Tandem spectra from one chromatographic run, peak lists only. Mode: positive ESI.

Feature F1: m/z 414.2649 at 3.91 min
VERY STRONG [> 60 %]: 119.082,251.084,289.181,308.193,314.204,332.193,335.220,339.869,352.275,372.127,377.229,393.141,412.264
STRONG [25–60 %]: 135.079

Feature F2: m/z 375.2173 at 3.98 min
VERY STRONG [> 60 %]: 375.213
STRONG [25–60 %]: 373.197
MEDIUM [5–25 %]: 131.087,145.100,222.169,231.137,235.132,242.211,259.126,295.192,317.160,344.226,345.229,360.225

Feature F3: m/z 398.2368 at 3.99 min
VERY STRONG [> 60 %]: 398.232
MEDIUM [5–25 %]: 123.087,187.068,217.160,251.164,254.134,259.102,261.913,277.131,310.126,321.211,359.157,363.179,383.225

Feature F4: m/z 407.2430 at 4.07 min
VERY STRONG [> 60 %]: 331.186
STRONG [25–60 %]: 332.188
MEDIUM [5–25 %]: 361.233
WEAK [≤ 5 %]: 137.937,181.079,201.003,215.140,270.138,278.152,321.158,342.237,349.108,363.117,405.222

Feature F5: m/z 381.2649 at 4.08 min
VERY STRONG [> 60 %]: 381.261
MEDIUM [5–25 %]: 281.133,379.244
WEAK [≤ 5 %]: 124.136,179.137,185.130,230.124,258.113,325.162,343.230,365.159,376.109,378.234,379.187

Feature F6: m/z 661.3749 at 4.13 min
VERY STRONG [> 60 %]: 353.168
MEDIUM [5–25 %]: 255.166,293.185,347.147,350.227,351.213,353.225,354.172,355.187,357.194,382.260,623.345,624.348,658.310

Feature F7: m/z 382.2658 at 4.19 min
VERY STRONG [> 60 %]: 382.265
STRONG [25–60 %]: 305.209
MEDIUM [5–25 %]: 132.089,133.100,199.150,205.115,222.011,251.069,251.106,263.005,263.083,312.801,363.095,380.258

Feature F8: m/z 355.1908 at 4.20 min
VERY STRONG [> 60 %]: 355.188
MEDIUM [5–25 %]: 149.095,275.200,276.202,303.230,307.225,335.253,353.168,353.229
WEAK [≤ 5 %]: 159.115,177.127,241.177,257.189,336.263

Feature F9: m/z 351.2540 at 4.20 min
VERY STRONG [> 60 %]: 349.194
STRONG [25–60 %]: 275.200,321.241,335.259
MEDIUM [5–25 %]: 133.100,159.116,181.059,273.186,276.203,303.231,304.240,307.225,335.226,347.143

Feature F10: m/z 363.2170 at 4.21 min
VERY STRONG [> 60 %]: 361.236
STRONG [25–60 %]: 289.177
MEDIUM [5–25 %]: 151.108,228.981,248.125,259.069,261.078,265.111,305.138,323.095,345.237,347.144,350.154,350.195

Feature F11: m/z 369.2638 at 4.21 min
VERY STRONG [> 60 %]: 289.176,291.155,331.187
STRONG [25–60 %]: 290.186,292.166,295.189,351.250,367.166
MEDIUM [5–25 %]: 235.163,254.182,275.198,277.204,293.169,367.244

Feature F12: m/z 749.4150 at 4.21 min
VERY STRONG [> 60 %]: 393.260
STRONG [25–60 %]: 377.227,381.256,394.261,749.406
MEDIUM [5–25 %]: 289.177,337.149,379.243,380.244,382.257,395.254,421.218,443.244,747.394

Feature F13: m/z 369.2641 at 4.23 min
VERY STRONG [> 60 %]: 291.156
STRONG [25–60 %]: 289.175,295.185
MEDIUM [5–25 %]: 219.135,275.199,283.187,290.178,296.190,303.225,347.151,351.254,353.261,365.165,367.168

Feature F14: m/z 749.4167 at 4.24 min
VERY STRONG [> 60 %]: 393.261
STRONG [25–60 %]: 377.229,381.258,394.264,749.406
MEDIUM [5–25 %]: 202.079,289.176,290.179,378.231,379.246,380.257,382.261,421.218,747.392

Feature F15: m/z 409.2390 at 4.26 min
VERY STRONG [> 60 %]: 331.186
MEDIUM [5–25 %]: 105.068,332.190,347.151,376.248,409.234
WEAK [≤ 5 %]: 151.108,236.205,326.208,333.159,333.198,344.250,370.233,400.245

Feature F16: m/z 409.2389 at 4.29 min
VERY STRONG [> 60 %]: 331.186
MEDIUM [5–25 %]: 332.189,333.194,409.237
WEAK [≤ 5 %]: 105.069,122.095,225.073,305.119,318.232,324.233,344.217,353.170,376.250,378.257

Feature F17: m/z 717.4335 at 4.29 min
VERY STRONG [> 60 %]: 393.259
STRONG [25–60 %]: 351.250
MEDIUM [5–25 %]: 299.196,329.139,344.181,349.227,351.213,353.162,366.155,369.258,379.237,394.262,715.357,717.434

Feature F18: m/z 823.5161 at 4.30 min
VERY STRONG [> 60 %]: 393.259,453.234
MEDIUM [5–25 %]: 394.263,452.273,454.236,455.233
WEAK [≤ 5 %]: 200.098,209.157,277.181,310.172,321.214,395.264,451.198,514.215

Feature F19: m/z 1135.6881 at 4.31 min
VERY STRONG [> 60 %]: 765.402
STRONG [25–60 %]: 766.402
MEDIUM [5–25 %]: 305.174,393.258,421.217,747.380,767.413,768.412
WEAK [≤ 5 %]: 335.178,517.270,525.226,571.312,765.819,835.088

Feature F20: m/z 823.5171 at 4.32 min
VERY STRONG [> 60 %]: 393.259,453.234
STRONG [25–60 %]: 454.235
MEDIUM [5–25 %]: 394.264,395.263,455.237
WEAK [≤ 5 %]: 280.130,392.233,396.266,450.261,451.212,451.250,452.276,537.238

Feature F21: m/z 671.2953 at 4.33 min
VERY STRONG [> 60 %]: 281.095
STRONG [25–60 %]: 141.045,150.841,167.074,195.062,227.087,309.126,342.247,367.137,393.260,395.166,399.208,514.771,583.821

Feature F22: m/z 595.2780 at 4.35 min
VERY STRONG [> 60 %]: 595.270
STRONG [25–60 %]: 331.184
MEDIUM [5–25 %]: 158.019,257.134,273.185,289.172,332.195,333.201,341.114,385.123,495.257,525.274,547.765,593.251

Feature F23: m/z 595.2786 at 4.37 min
VERY STRONG [> 60 %]: 595.271
MEDIUM [5–25 %]: 219.094,289.170,331.188,332.191
WEAK [≤ 5 %]: 141.090,149.070,209.022,249.101,275.202,352.213,363.201,452.205,519.293

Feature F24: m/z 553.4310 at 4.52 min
VERY STRONG [> 60 %]: 553.424
MEDIUM [5–25 %]: 119.082,129.068,145.101,147.114,181.127,188.101,277.218,317.210,355.271,397.313,483.336,499.399,535.411

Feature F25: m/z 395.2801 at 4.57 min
VERY STRONG [> 60 %]: 317.275
MEDIUM [5–25 %]: 318.279,393.296,393.345
WEAK [≤ 5 %]: 159.148,169.082,209.162,240.191,299.263,300.256,316.231,319.286,339.263,378.344

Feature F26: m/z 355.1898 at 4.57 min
VERY STRONG [> 60 %]: 137.129,146.100,233.142,279.251,321.305,339.212,352.364,353.287
STRONG [25–60 %]: 123.075,188.114,193.156,251.179,277.277,344.302

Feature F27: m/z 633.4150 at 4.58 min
VERY STRONG [> 60 %]: 339.261
MEDIUM [5–25 %]: 132.090,164.050,181.163,211.167,276.267,289.128,289.243,306.278,317.275,322.247,340.265,341.273,440.727

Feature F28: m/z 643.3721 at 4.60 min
VERY STRONG [> 60 %]: 331.276
MEDIUM [5–25 %]: 125.044,281.219,315.297,329.261,332.280,333.279,348.399,349.294,349.401,351.293,351.361,607.629,609.608

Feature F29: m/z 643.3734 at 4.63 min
VERY STRONG [> 60 %]: 331.276
STRONG [25–60 %]: 349.291
MEDIUM [5–25 %]: 191.160,239.217,263.219,329.266,331.326,332.275,333.285,348.400,351.302,351.402,527.616,607.606

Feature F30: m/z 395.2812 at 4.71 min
VERY STRONG [> 60 %]: 317.275
STRONG [25–60 %]: 318.280
MEDIUM [5–25 %]: 299.261,393.298,393.348

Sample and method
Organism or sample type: Cyanobacteria
MS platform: maXis
Preparation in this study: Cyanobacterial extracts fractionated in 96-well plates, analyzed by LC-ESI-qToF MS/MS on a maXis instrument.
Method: LC-ESI-qToF MS/MS, maXis
Study: Cyanobacteria
